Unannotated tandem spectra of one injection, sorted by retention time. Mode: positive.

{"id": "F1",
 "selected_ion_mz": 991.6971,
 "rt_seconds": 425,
 "masses": [104.106, 184.074, 478.332, 496.343, 497.346, 498.349],
 "heights": [97, 212, 51, 999, 245, 37]}

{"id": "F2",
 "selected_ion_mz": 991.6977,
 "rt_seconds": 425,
 "masses": [104.106, 184.074, 478.333, 496.342, 497.346, 498.348],
 "heights": [113, 254, 54, 999, 241, 39]}

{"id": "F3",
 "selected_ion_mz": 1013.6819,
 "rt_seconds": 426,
 "masses": [104.106, 184.075, 459.252, 460.255, 496.344, 510.358, 518.325, 519.329, 520.332],
 "heights": [313, 35, 404, 88, 53, 35, 999, 242, 45]}

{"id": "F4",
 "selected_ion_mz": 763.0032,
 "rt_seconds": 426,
 "masses": [86.093, 104.107, 105.111, 184.074, 240.101, 313.276, 449.207, 459.252, 460.253, 478.264, 478.332, 479.338, 496.344, 510.361, 515.311, 518.324, 519.331, 534.277],
 "heights": [66, 999, 86, 226, 39, 112, 41, 487, 74, 52, 173, 66, 162, 58, 53, 428, 98, 43]}

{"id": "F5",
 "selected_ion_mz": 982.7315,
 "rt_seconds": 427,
 "masses": [104.106, 105.109, 184.073, 459.250, 460.253, 478.331, 496.341, 497.346, 498.345, 518.323, 519.328, 520.331],
 "heights": [267, 21, 165, 398, 77, 25, 356, 115, 29, 999, 260, 43]}

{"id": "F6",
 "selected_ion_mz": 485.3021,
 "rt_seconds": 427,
 "masses": [95.086, 98.984, 155.010, 173.022, 239.239, 257.248, 313.275, 314.278, 315.280],
 "heights": [25, 75, 75, 66, 41, 28, 999, 244, 23]}

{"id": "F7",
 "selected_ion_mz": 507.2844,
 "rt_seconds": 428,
 "masses": [104.077, 104.106, 154.936, 161.097, 176.994, 184.073, 190.960, 195.006, 228.981, 240.102, 246.990, 269.051, 313.275, 314.282, 353.280, 415.223, 433.234, 504.405],
 "heights": [59, 63, 69, 71, 365, 215, 92, 999, 70, 57, 88, 75, 980, 126, 60, 173, 77, 61]}

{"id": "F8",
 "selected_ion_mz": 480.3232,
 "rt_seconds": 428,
 "masses": [95.086, 111.114, 121.104, 135.113, 149.133, 165.091, 166.095, 179.095, 181.156, 184.080, 205.124, 215.176, 247.251, 265.253, 308.296, 313.278, 339.290, 340.297],
 "heights": [104, 77, 127, 58, 74, 999, 66, 53, 53, 75, 67, 55, 71, 107, 127, 79, 811, 238]}

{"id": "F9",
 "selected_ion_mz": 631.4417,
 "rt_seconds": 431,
 "masses": [184.075, 189.001, 209.154, 231.036, 309.138, 317.137, 317.181, 318.181, 333.165, 335.191, 335.239, 336.192, 337.200, 343.203, 353.200, 354.202, 358.208, 369.177],
 "heights": [42, 58, 54, 50, 50, 71, 245, 73, 72, 999, 44, 158, 61, 47, 998, 256, 61, 51]}

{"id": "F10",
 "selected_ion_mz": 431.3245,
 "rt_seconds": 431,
 "masses": [95.079, 106.049, 109.110, 116.033, 135.111, 145.060, 145.102, 149.096, 149.132, 163.077, 189.130, 213.166, 233.230, 251.242, 255.209, 280.265, 326.268, 331.225],
 "heights": [124, 588, 79, 176, 98, 999, 120, 582, 107, 180, 185, 87, 290, 194, 103, 311, 99, 121]}

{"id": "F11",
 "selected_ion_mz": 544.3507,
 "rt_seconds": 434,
 "masses": [80.944, 104.108, 105.068, 110.062, 118.071, 146.982, 149.130, 175.038, 184.073, 185.073, 339.290, 340.287, 341.289, 361.268, 362.279, 485.263, 486.281],
 "heights": [40, 146, 38, 42, 35, 411, 40, 35, 999, 57, 570, 139, 40, 62, 36, 204, 63]}

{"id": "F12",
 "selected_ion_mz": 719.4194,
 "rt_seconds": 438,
 "masses": [107.091, 121.102, 135.117, 193.123, 251.130, 285.103, 287.137, 307.215, 394.185, 419.271, 469.202, 469.273, 470.212, 491.209, 491.267, 492.268, 493.269, 557.348],
 "heights": [57, 67, 76, 78, 73, 91, 55, 68, 61, 58, 520, 58, 141, 56, 999, 201, 66, 99]}

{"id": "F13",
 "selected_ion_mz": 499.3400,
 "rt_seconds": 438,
 "masses": [86.095, 104.106, 109.100, 147.119, 149.131, 163.153, 165.092, 184.073, 185.077, 263.239, 313.277, 337.277, 338.283, 339.287, 459.262, 469.367, 496.339, 497.351],
 "heights": [74, 174, 70, 56, 55, 65, 67, 999, 105, 72, 78, 333, 92, 54, 111, 135, 76, 59]}

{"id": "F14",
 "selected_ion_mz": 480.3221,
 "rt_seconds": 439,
 "masses": [95.086, 97.100, 98.985, 109.100, 137.097, 149.134, 155.009, 165.092, 166.095, 191.181, 205.126, 265.255, 308.296, 309.298, 339.291, 340.295],
 "heights": [47, 27, 58, 24, 36, 31, 45, 387, 37, 30, 39, 38, 197, 64, 999, 213]}

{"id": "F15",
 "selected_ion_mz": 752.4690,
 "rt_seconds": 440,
 "masses": [104.108, 162.022, 165.092, 170.027, 177.097, 179.050, 180.049, 184.070, 233.059, 234.067, 245.063, 308.093, 309.096, 310.090, 427.356, 428.377, 480.321, 622.035],
 "heights": [32, 136, 340, 31, 37, 475, 63, 33, 194, 46, 55, 999, 112, 66, 67, 31, 33, 54]}

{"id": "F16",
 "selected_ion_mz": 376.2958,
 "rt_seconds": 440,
 "masses": [81.071, 95.052, 95.084, 107.048, 109.099, 123.044, 124.048, 133.064, 145.067, 147.074, 149.060, 163.077, 164.080, 177.095, 285.193, 303.196, 304.191, 331.220],
 "heights": [26, 28, 38, 75, 31, 999, 118, 47, 81, 32, 136, 144, 26, 44, 46, 81, 32, 25]}

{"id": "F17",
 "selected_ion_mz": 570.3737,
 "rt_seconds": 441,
 "masses": [104.105, 111.054, 184.074, 185.079, 190.958, 228.977, 259.106, 321.269, 335.172, 369.167, 449.221, 457.222, 475.221],
 "heights": [241, 34, 999, 68, 62, 56, 38, 36, 34, 34, 42, 36, 107]}

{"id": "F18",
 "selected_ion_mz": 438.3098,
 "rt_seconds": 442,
 "masses": [84.082, 149.129, 155.012, 175.119, 266.286, 267.289, 268.297, 284.298, 285.301, 301.237, 364.260, 420.284],
 "heights": [24, 23, 50, 27, 999, 200, 28, 255, 29, 23, 45, 32]}

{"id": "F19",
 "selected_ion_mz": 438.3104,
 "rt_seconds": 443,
 "masses": [155.010, 266.286, 267.288, 268.288, 284.296, 285.300, 364.260],
 "heights": [36, 999, 170, 22, 196, 32, 26]}

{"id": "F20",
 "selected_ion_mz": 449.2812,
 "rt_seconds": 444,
 "masses": [91.056, 95.084, 109.101, 113.000, 119.086, 121.102, 133.092, 137.129, 147.124, 149.094, 169.025, 175.115, 175.150, 189.127, 190.127, 263.234, 337.275, 338.282],
 "heights": [54, 153, 117, 362, 118, 81, 48, 52, 51, 250, 102, 75, 96, 278, 68, 79, 999, 161]}

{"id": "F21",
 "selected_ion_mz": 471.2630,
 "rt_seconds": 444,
 "masses": [95.084, 97.051, 98.984, 134.981, 147.121, 149.130, 155.011, 159.120, 173.020, 174.136, 187.149, 189.167, 196.061, 201.165, 205.161, 217.195, 337.277, 427.369],
 "heights": [117, 66, 281, 162, 70, 65, 999, 72, 77, 74, 71, 72, 105, 132, 186, 69, 301, 70]}

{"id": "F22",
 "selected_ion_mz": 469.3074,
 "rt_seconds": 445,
 "masses": [98.985, 133.103, 149.096, 149.131, 155.012, 161.133, 175.147, 187.149, 189.165, 201.164, 203.181, 205.159, 215.180, 229.045, 231.209, 233.190, 327.288, 337.280],
 "heights": [481, 61, 65, 63, 999, 151, 98, 66, 63, 148, 64, 134, 79, 68, 57, 58, 117, 91]}

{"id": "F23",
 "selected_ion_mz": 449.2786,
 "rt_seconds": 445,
 "masses": [93.071, 95.086, 105.071, 109.102, 113.001, 121.101, 123.077, 149.096, 169.027, 175.114, 178.032, 187.043, 196.057, 207.169, 263.239, 337.274, 338.277, 447.272],
 "heights": [70, 116, 74, 99, 313, 89, 67, 59, 167, 75, 79, 96, 56, 92, 94, 999, 144, 58]}

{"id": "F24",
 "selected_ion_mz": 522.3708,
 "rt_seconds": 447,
 "masses": [86.096, 104.107, 125.000, 184.074, 185.078, 258.112, 339.292, 504.348],
 "heights": [22, 146, 51, 999, 56, 23, 34, 35]}

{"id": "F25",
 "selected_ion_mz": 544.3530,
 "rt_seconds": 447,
 "masses": [86.095, 104.106, 105.109, 146.982, 184.075, 216.981, 339.225, 339.291, 340.293, 441.242, 475.217, 485.191, 485.267, 486.269, 487.273, 504.345, 505.353],
 "heights": [35, 351, 26, 190, 107, 25, 26, 207, 43, 30, 24, 22, 999, 270, 50, 32, 28]}

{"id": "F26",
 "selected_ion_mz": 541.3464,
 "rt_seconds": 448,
 "masses": [104.107, 105.108, 144.081, 146.982, 184.075, 198.971, 216.979, 240.101, 339.222, 339.290, 441.240, 475.214, 476.223, 485.266, 486.270, 504.284, 504.349, 505.360],
 "heights": [470, 23, 78, 162, 84, 28, 28, 59, 34, 218, 26, 84, 22, 999, 58, 33, 117, 35]}

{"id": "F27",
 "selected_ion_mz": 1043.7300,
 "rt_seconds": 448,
 "masses": [104.106, 184.074, 504.346, 522.359, 523.362, 524.364, 544.339],
 "heights": [129, 208, 46, 999, 246, 53, 21]}

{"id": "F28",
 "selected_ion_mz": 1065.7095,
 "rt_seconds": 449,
 "masses": [86.098, 104.106, 105.109, 184.074, 485.267, 486.273, 487.275, 522.360, 523.360, 536.372, 544.341, 545.344, 546.345, 547.349, 1065.699],
 "heights": [26, 535, 38, 92, 608, 95, 24, 85, 26, 28, 999, 233, 66, 22, 88]}

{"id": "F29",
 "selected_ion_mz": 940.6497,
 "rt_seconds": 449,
 "masses": [104.107, 184.075, 485.208, 485.267, 486.272, 522.305, 522.359, 523.361, 524.364, 544.341, 545.343, 546.351],
 "heights": [290, 172, 56, 590, 125, 28, 409, 105, 22, 999, 213, 48]}

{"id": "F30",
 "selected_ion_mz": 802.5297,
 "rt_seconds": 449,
 "masses": [104.107, 105.108, 184.076, 339.233, 339.294, 475.215, 485.269, 486.270, 495.724, 504.347, 505.356, 511.805, 522.358, 542.834, 544.339, 545.339, 697.306, 799.418],
 "heights": [999, 88, 292, 53, 139, 72, 250, 68, 55, 105, 98, 54, 235, 68, 425, 90, 57, 53]}

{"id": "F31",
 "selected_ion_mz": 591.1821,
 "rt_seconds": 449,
 "masses": [104.106, 167.100, 180.103, 181.107, 184.074, 228.984, 240.102, 299.139, 301.157, 302.159, 308.129, 309.135, 339.229, 466.242, 475.224],
 "heights": [33, 23, 303, 32, 81, 28, 35, 29, 999, 153, 167, 21, 46, 53, 31]}

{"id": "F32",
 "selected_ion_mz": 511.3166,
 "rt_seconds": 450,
 "masses": [93.070, 97.101, 98.986, 107.087, 109.099, 111.116, 121.100, 135.114, 149.133, 155.009, 173.021, 184.073, 265.256, 339.293, 340.297, 341.290],
 "heights": [35, 26, 84, 31, 36, 20, 54, 24, 27, 116, 85, 160, 38, 999, 182, 26]}

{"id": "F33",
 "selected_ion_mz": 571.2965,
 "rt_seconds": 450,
 "masses": [112.076, 184.074, 192.103, 201.055, 225.055, 251.069, 255.067, 310.151, 336.163, 337.171, 338.139, 345.116, 373.109, 401.103, 458.199, 486.193, 487.198, 488.196],
 "heights": [230, 690, 627, 608, 534, 198, 237, 582, 313, 185, 620, 321, 647, 320, 411, 999, 379, 156]}

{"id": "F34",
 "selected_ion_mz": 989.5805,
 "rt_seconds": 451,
 "masses": [104.109, 308.131, 419.281, 420.288, 480.343, 522.359, 593.267, 594.207, 594.271, 595.267],
 "heights": [45, 40, 375, 102, 24, 22, 999, 28, 299, 73]}

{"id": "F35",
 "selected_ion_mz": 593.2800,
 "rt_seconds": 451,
 "masses": [180.102, 181.103, 184.075, 185.077, 216.982, 299.142, 301.113, 301.157, 302.159, 308.129, 309.132, 326.140, 339.240, 349.156, 466.234, 475.217, 531.279, 591.340],
 "heights": [418, 33, 88, 28, 29, 66, 74, 999, 231, 638, 64, 42, 28, 29, 41, 127, 40, 28]}

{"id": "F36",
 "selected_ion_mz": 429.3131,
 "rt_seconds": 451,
 "masses": [107.084, 109.064, 145.101, 147.117, 165.127, 173.095, 181.123, 183.137, 185.134, 199.149, 229.160, 267.175, 285.188, 297.224, 315.233, 393.283, 411.294, 412.296],
 "heights": [241, 223, 206, 206, 231, 255, 286, 228, 369, 217, 415, 359, 279, 231, 380, 404, 999, 352]}

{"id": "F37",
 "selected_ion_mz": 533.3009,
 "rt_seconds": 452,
 "masses": [145.101, 176.994, 184.074, 189.130, 195.004, 205.194, 256.132, 269.045, 339.289, 340.295, 356.291, 369.197, 411.195, 441.251, 442.253, 473.333, 514.433, 515.283],
 "heights": [65, 278, 137, 57, 999, 52, 50, 143, 572, 75, 211, 55, 54, 154, 58, 51, 75, 81]}

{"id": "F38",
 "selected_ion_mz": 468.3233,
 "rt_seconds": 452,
 "masses": [85.021, 95.085, 98.984, 109.101, 117.066, 119.086, 142.026, 143.087, 149.099, 155.010, 161.128, 171.121, 173.021, 187.144, 296.298, 327.292, 328.289, 337.277],
 "heights": [43, 43, 380, 63, 47, 44, 48, 39, 54, 839, 86, 57, 78, 49, 226, 999, 141, 41]}

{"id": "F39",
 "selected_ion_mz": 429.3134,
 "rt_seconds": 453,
 "masses": [95.085, 105.069, 109.065, 111.080, 119.085, 133.102, 145.104, 161.131, 165.129, 173.095, 187.150, 219.172, 229.159, 267.176, 279.210, 285.187, 393.280, 411.292],
 "heights": [260, 281, 210, 366, 334, 212, 297, 309, 217, 319, 242, 222, 230, 486, 216, 255, 357, 999]}

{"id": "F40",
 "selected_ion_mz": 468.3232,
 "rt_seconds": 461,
 "masses": [91.055, 98.984, 109.100, 123.120, 124.016, 131.102, 155.012, 173.132, 189.129, 207.017, 219.100, 296.296, 297.296, 327.293, 328.288, 330.046, 337.280],
 "heights": [59, 151, 91, 88, 65, 56, 659, 62, 84, 54, 65, 185, 59, 999, 120, 59, 74]}

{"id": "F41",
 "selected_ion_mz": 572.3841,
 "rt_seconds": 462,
 "masses": [104.105, 121.104, 123.051, 124.995, 184.073, 185.075, 191.124, 389.313, 393.216, 501.259, 554.355],
 "heights": [295, 56, 43, 51, 999, 100, 43, 60, 43, 39, 78]}

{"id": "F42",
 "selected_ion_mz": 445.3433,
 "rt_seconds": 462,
 "masses": [123.084, 135.081, 149.090, 151.075, 152.084, 176.081, 178.051, 178.093, 189.086, 189.129, 191.108, 191.182, 205.119, 215.101, 225.038, 231.133, 337.204, 429.374],
 "heights": [66, 44, 53, 999, 77, 55, 87, 54, 38, 117, 276, 39, 73, 39, 42, 46, 63, 41]}

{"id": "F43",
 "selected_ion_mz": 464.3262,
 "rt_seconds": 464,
 "masses": [95.088, 119.086, 127.034, 142.943, 177.178, 181.114, 189.128, 225.043, 292.300, 293.306, 310.315, 390.281],
 "heights": [60, 54, 55, 62, 71, 59, 101, 57, 999, 185, 354, 119]}

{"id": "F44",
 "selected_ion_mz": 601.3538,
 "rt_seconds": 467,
 "masses": [85.100, 95.086, 98.985, 135.117, 155.011, 261.037, 267.270, 285.281, 286.143, 287.085, 335.071, 336.072, 341.308, 342.311, 429.323, 599.431],
 "heights": [21, 48, 82, 32, 135, 50, 26, 28, 26, 21, 44, 25, 999, 198, 24, 33]}

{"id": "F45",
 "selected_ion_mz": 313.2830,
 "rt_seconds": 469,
 "masses": [91.054, 93.070, 95.084, 97.066, 105.070, 106.075, 107.085, 109.068, 109.100, 111.080, 113.060, 119.086, 121.101, 133.098, 135.116, 147.120, 161.135, 296.273],
 "heights": [569, 266, 999, 115, 661, 124, 591, 135, 637, 123, 170, 443, 333, 305, 299, 229, 124, 117]}

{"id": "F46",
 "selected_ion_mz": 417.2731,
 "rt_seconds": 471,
 "masses": [105.069, 119.089, 135.083, 137.059, 147.118, 149.133, 175.149, 177.091, 189.160, 191.105, 201.169, 212.161, 215.179, 227.184, 315.234, 339.234, 357.242, 370.309],
 "heights": [305, 317, 284, 999, 277, 730, 323, 434, 319, 289, 244, 235, 249, 277, 953, 397, 563, 395]}

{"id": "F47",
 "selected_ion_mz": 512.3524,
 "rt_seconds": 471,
 "masses": [95.085, 104.106, 135.117, 147.120, 149.132, 154.052, 161.135, 163.113, 177.129, 184.075, 189.168, 205.163, 231.177, 236.094, 323.270, 341.286, 494.330, 495.331],
 "heights": [160, 264, 437, 177, 520, 283, 149, 190, 250, 999, 181, 149, 190, 452, 220, 276, 395, 164]}

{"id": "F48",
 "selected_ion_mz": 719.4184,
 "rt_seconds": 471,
 "masses": [97.027, 130.053, 161.135, 173.132, 203.052, 249.108, 257.146, 260.212, 333.216, 367.191, 369.202, 371.167, 371.199, 441.179, 442.190, 491.264, 519.301, 717.387],
 "heights": [156, 77, 105, 115, 70, 148, 71, 140, 75, 97, 222, 71, 98, 737, 100, 236, 244, 999]}

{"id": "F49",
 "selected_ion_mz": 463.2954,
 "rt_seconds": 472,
 "masses": [81.066, 91.055, 93.072, 95.084, 98.983, 105.072, 109.101, 119.083, 123.119, 127.015, 135.117, 151.075, 155.013, 183.042, 201.056, 263.240, 337.276, 338.282],
 "heights": [47, 36, 51, 117, 239, 55, 89, 68, 47, 170, 38, 34, 68, 169, 54, 82, 999, 217]}

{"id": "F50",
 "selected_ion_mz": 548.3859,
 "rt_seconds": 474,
 "masses": [86.096, 104.106, 124.997, 184.074, 185.077, 218.996, 227.061, 235.135, 299.175, 334.167, 337.211, 462.211, 473.203, 494.011, 501.244],
 "heights": [64, 130, 48, 999, 120, 47, 33, 31, 32, 31, 53, 34, 65, 37, 49]}

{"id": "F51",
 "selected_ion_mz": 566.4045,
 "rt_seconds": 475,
 "masses": [146.060, 151.076, 165.092, 166.095, 177.093, 179.105, 191.107, 205.125, 426.351, 427.360, 428.366],
 "heights": [21, 21, 999, 102, 22, 23, 52, 73, 20, 127, 39]}

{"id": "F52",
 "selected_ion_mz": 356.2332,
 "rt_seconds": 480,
 "masses": [91.052, 103.056, 104.058, 131.044, 135.044, 136.047, 145.053, 154.081, 157.069, 159.047, 161.059, 161.096, 183.069, 185.058, 185.094, 187.077, 215.112, 275.158],
 "heights": [62, 62, 40, 94, 999, 70, 62, 40, 46, 55, 107, 46, 46, 56, 72, 60, 43, 171]}

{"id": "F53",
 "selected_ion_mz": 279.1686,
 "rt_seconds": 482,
 "masses": [116.987, 121.028, 122.033, 149.024, 150.027, 239.130, 257.144, 275.158],
 "heights": [29, 34, 37, 999, 114, 32, 93, 451]}

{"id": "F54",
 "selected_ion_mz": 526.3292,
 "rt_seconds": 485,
 "masses": [88.038, 98.986, 104.109, 147.090, 153.054, 155.011, 173.023, 175.126, 184.076, 186.017, 249.262, 267.273, 341.237, 341.309, 342.313, 343.308, 354.301, 524.344],
 "heights": [23, 60, 39, 24, 24, 208, 120, 25, 27, 23, 24, 67, 30, 999, 225, 50, 104, 23]}

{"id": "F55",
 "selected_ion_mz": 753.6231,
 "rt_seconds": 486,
 "masses": [135.117, 149.134, 163.150, 177.165, 181.123, 191.182, 195.140, 203.182, 205.159, 209.154, 223.171, 245.229, 249.188, 263.205, 323.276, 341.287, 359.298, 360.302],
 "heights": [58, 119, 82, 71, 50, 52, 134, 46, 50, 79, 49, 75, 109, 62, 100, 170, 999, 245]}

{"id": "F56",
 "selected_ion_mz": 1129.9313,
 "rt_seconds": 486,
 "masses": [149.134, 163.150, 177.165, 191.181, 195.140, 209.156, 223.172, 237.189, 245.229, 249.186, 263.203, 323.276, 341.288, 342.291, 359.298, 360.301, 361.304],
 "heights": [27, 23, 22, 25, 36, 28, 26, 22, 23, 25, 32, 49, 134, 38, 999, 238, 34]}

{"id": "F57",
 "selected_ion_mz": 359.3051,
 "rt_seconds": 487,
 "masses": [93.070, 95.086, 107.085, 109.101, 121.101, 123.117, 133.101, 135.117, 147.117, 149.133, 161.134, 163.148, 175.149, 177.128, 181.123, 189.165, 195.139, 203.180],
 "heights": [222, 497, 561, 460, 661, 176, 268, 999, 290, 758, 234, 346, 205, 234, 178, 262, 331, 169]}

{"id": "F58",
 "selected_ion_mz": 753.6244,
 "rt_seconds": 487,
 "masses": [135.117, 149.133, 163.149, 177.165, 181.123, 191.181, 195.140, 205.160, 209.155, 223.171, 235.171, 245.229, 249.187, 263.203, 323.276, 341.287, 359.298, 360.301],
 "heights": [84, 124, 99, 68, 50, 46, 143, 49, 85, 54, 50, 56, 95, 91, 122, 177, 999, 262]}

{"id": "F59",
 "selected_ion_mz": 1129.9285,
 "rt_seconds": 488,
 "masses": [149.133, 163.149, 169.123, 177.165, 191.181, 195.140, 209.156, 223.171, 245.229, 249.187, 263.204, 323.277, 341.287, 342.290, 359.298, 360.301, 361.304],
 "heights": [32, 25, 24, 27, 24, 38, 29, 29, 30, 32, 31, 51, 141, 36, 999, 251, 27]}

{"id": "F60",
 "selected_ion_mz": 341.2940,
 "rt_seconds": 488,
 "masses": [105.070, 107.084, 119.086, 135.117, 145.101, 147.117, 149.133, 159.118, 161.135, 187.148, 201.167, 213.165, 215.184, 227.182, 229.198, 241.194, 323.275, 324.278],
 "heights": [405, 271, 319, 383, 413, 475, 269, 359, 378, 377, 306, 614, 459, 420, 326, 265, 999, 315]}

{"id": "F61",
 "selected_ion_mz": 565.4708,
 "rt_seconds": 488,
 "masses": [95.087, 121.103, 135.118, 149.134, 163.149, 177.167, 181.121, 195.139, 203.181, 209.156, 217.198, 235.171, 249.191, 263.201, 323.277, 341.289, 359.298, 360.301],
 "heights": [146, 109, 248, 366, 205, 104, 99, 194, 124, 160, 92, 108, 131, 125, 196, 142, 999, 262]}

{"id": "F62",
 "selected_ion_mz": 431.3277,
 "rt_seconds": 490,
 "masses": [119.085, 133.100, 145.101, 147.118, 151.077, 161.134, 173.134, 187.150, 191.107, 255.212, 273.224, 281.229, 299.241, 300.247, 370.349, 395.299, 413.311, 414.334],
 "heights": [226, 293, 307, 448, 484, 307, 526, 542, 371, 634, 625, 400, 999, 234, 237, 628, 718, 239]}

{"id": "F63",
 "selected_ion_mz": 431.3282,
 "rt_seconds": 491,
 "masses": [135.117, 145.102, 147.117, 151.075, 159.116, 161.133, 173.133, 187.148, 201.165, 255.213, 256.216, 273.224, 281.232, 287.208, 299.240, 395.296, 413.312, 415.325],
 "heights": [162, 150, 334, 123, 117, 317, 276, 170, 104, 900, 151, 999, 135, 176, 210, 182, 194, 165]}

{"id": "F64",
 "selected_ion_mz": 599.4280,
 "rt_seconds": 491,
 "masses": [145.101, 151.079, 161.136, 165.091, 173.136, 183.123, 185.134, 203.144, 207.139, 221.155, 222.161, 247.172, 248.174, 287.207, 313.217, 327.235, 338.208, 391.269],
 "heights": [120, 179, 89, 675, 64, 77, 69, 242, 63, 999, 131, 144, 81, 115, 65, 79, 59, 78]}

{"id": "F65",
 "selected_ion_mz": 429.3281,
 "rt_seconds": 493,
 "masses": [105.069, 107.086, 115.035, 149.097, 151.076, 155.086, 159.112, 175.146, 185.134, 199.144, 241.195, 267.181, 269.194, 289.214, 299.240, 315.237, 393.276, 411.302],
 "heights": [427, 484, 853, 999, 505, 551, 640, 405, 466, 544, 487, 790, 629, 893, 569, 501, 811, 804]}

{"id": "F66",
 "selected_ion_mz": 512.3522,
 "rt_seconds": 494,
 "masses": [135.117, 136.039, 149.134, 154.052, 159.119, 163.150, 177.129, 187.149, 189.165, 213.165, 218.084, 236.095, 250.111, 304.158, 323.278, 341.290, 494.336, 495.340],
 "heights": [301, 165, 239, 181, 158, 175, 334, 197, 199, 172, 177, 471, 179, 175, 471, 564, 999, 286]}

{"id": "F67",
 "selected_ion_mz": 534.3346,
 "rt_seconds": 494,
 "masses": [104.104, 124.998, 180.995, 184.073, 190.960, 225.123, 237.077, 255.068, 516.303, 517.309],
 "heights": [275, 281, 239, 999, 225, 236, 216, 247, 547, 286]}

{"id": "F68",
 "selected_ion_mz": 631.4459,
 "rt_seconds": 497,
 "masses": [184.072, 253.115, 269.106, 271.123, 272.126, 287.122, 319.227, 323.193, 335.191, 336.195, 337.174, 353.204, 354.207, 355.206, 371.216, 372.213, 586.313, 629.298],
 "heights": [28, 65, 54, 140, 45, 50, 82, 36, 239, 38, 28, 999, 226, 35, 184, 39, 27, 63]}

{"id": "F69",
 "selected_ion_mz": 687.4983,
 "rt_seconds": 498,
 "masses": [129.113, 192.958, 205.014, 267.135, 313.278, 319.155, 319.229, 320.230, 331.233, 347.186, 353.152, 353.202, 355.159, 391.250, 392.256, 393.252, 414.184, 520.016],
 "heights": [37, 33, 33, 29, 30, 30, 549, 132, 87, 48, 35, 34, 42, 999, 374, 34, 29, 30]}

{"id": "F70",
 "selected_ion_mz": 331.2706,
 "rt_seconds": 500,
 "masses": [91.053, 92.058, 103.098, 117.071, 119.086, 120.090, 151.078, 212.238, 214.255],
 "heights": [83, 64, 59, 166, 999, 121, 127, 221, 56]}

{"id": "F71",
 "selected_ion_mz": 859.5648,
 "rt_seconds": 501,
 "masses": [169.027, 233.079, 543.243],
 "heights": [980, 999, 804]}

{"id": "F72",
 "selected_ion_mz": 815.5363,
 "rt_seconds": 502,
 "masses": [107.073, 122.074, 184.076, 285.107, 319.240, 327.309, 353.213, 375.249, 415.289, 416.275, 483.239, 492.279, 552.533, 553.547],
 "heights": [321, 345, 434, 310, 333, 360, 321, 325, 317, 329, 302, 298, 999, 383]}

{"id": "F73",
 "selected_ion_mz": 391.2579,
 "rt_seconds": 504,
 "masses": [84.962, 95.088, 109.104, 118.008, 125.021, 156.945, 223.067, 225.042, 226.046, 281.114, 331.231],
 "heights": [250, 263, 327, 259, 471, 253, 346, 458, 384, 279, 999]}

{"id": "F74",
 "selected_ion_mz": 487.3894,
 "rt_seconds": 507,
 "masses": [166.047, 183.035, 226.135, 232.062, 250.074, 268.184, 353.225, 370.239, 373.224, 384.148, 389.251, 413.240, 431.238, 447.218, 449.257, 464.182, 472.289],
 "heights": [316, 334, 189, 332, 832, 198, 235, 210, 242, 304, 219, 611, 641, 198, 999, 180, 178]}

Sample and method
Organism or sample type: Homo sapiens and Solanum lycopersicum mixture
Mass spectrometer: maXis
Study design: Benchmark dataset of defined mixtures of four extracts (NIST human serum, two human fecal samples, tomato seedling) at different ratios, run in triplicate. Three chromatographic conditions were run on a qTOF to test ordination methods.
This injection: material: mixture of human serum (NIST SRM 1950), human fecal extracts and tomato seedling extract; extract: 70/30 methanol/water, SPE Oasis HLB
Title: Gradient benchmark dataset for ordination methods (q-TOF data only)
